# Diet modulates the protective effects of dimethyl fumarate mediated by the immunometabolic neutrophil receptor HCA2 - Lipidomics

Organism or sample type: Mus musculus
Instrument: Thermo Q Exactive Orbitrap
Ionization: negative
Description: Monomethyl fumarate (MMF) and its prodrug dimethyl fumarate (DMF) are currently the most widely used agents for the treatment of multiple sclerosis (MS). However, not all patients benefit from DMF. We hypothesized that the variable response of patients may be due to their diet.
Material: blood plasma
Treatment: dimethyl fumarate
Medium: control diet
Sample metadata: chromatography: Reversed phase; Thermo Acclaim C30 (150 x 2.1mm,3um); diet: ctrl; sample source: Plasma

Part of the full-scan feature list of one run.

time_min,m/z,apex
7.38,1909.0847,6.1e4
7.38,1228.5122,6.0e4
7.38,1163.4976,5.9e4
7.38,918.5884,5.7e4
7.38,1137.4844,5.6e4
7.38,1486.4477,4.7e4
7.38,1027.5238,4.5e4
7.38,367.3578,4.1e4
7.38,1782.0517,3.9e4
7.41,1028.5072,6.0e5
7.41,1096.4940,4.5e5
7.41,1164.4824,3.1e5
7.41,1218.7454,2.7e5
7.41,1654.1058,1.7e5
7.41,1790.0816,1.6e5
7.41,1722.0958,1.6e5
7.41,1858.0683,1.3e5
7.41,786.5301,1.3e5
7.41,1350.4721,1.2e5
7.41,1740.0673,1.2e5
7.41,1300.4566,1.2e5
7.41,720.4439,1.1e5
7.41,1705.1288,1.0e5
7.41,788.4301,1.0e5
7.41,1772.1122,9.7e4
7.41,1068.4924,9.5e4
7.41,888.5770,9.0e4
7.41,956.5647,8.5e4
7.41,1840.0983,8.0e4
7.41,1024.5515,8.0e4
7.41,1876.0393,7.9e4
7.41,818.4976,7.4e4
7.41,758.5356,7.2e4
7.41,1422.8089,7.1e4
7.41,1088.4725,7.0e4
7.41,1204.4664,6.9e4
7.41,874.4734,6.7e4
7.41,1123.5449,6.6e4
7.41,687.5589,6.6e4
7.41,1095.5136,6.5e4
7.41,1110.5121,6.1e4
7.41,1272.4536,5.6e4
7.41,974.5350,5.5e4
7.41,856.4187,5.3e4
7.41,1042.5239,5.2e4
7.41,924.4071,4.8e4
7.41,1309.5295,4.8e4
7.41,1178.4987,4.7e4
7.41,869.5756,4.5e4
7.41,847.6547,4.1e4
7.41,1764.0673,3.9e4
7.47,842.5165,5.0e5
7.47,771.5660,3.9e5
7.47,827.5549,3.4e5
7.47,978.4913,2.9e5
7.47,1046.4781,2.4e5
7.47,770.4983,2.2e5
7.47,1232.4675,2.0e5
7.47,1808.0520,1.1e5
7.47,870.5856,1.1e5
7.47,711.5447,1.0e5
7.47,1182.4546,9.7e4
7.47,2012.0054,7.1e4
7.47,1554.0730,6.7e4
7.47,1113.4801,6.2e4
7.47,1798.0344,5.8e4
7.47,1259.5179,5.3e4
7.47,1712.0846,5.2e4
7.47,1436.4341,4.9e4
7.47,1661.0694,4.9e4
7.47,1731.0503,4.5e4
7.51,820.5135,4.4e5
7.51,910.5041,3.6e5
7.51,901.5444,3.4e5
7.51,950.5110,3.0e5
7.51,1114.4666,1.5e5
7.51,1086.4761,1.4e5
7.51,855.5035,1.1e5
7.51,1154.4659,8.5e4
7.51,1222.4477,8.2e4
7.51,1019.4904,5.9e4
7.56,1472.8266,3.1e5
7.59,632.4929,4.6e5
7.59,1208.4698,2.2e5
7.59,789.5259,1.5e5
7.59,1062.4651,1.1e5
7.59,1021.4920,8.7e4
7.59,1064.4675,7.1e4
7.64,1271.7469,6.5e5
7.64,1072.4937,6.4e5
7.64,1624.0758,6.0e5
7.64,1692.0651,4.3e5
7.64,1140.4818,3.4e5
7.64,1489.0945,3.4e5
7.64,907.5354,3.3e5
7.64,1760.0503,3.3e5
7.64,794.4978,2.2e5
7.64,1828.0368,2.2e5
7.64,705.5546,2.0e5
7.64,844.5709,1.8e5
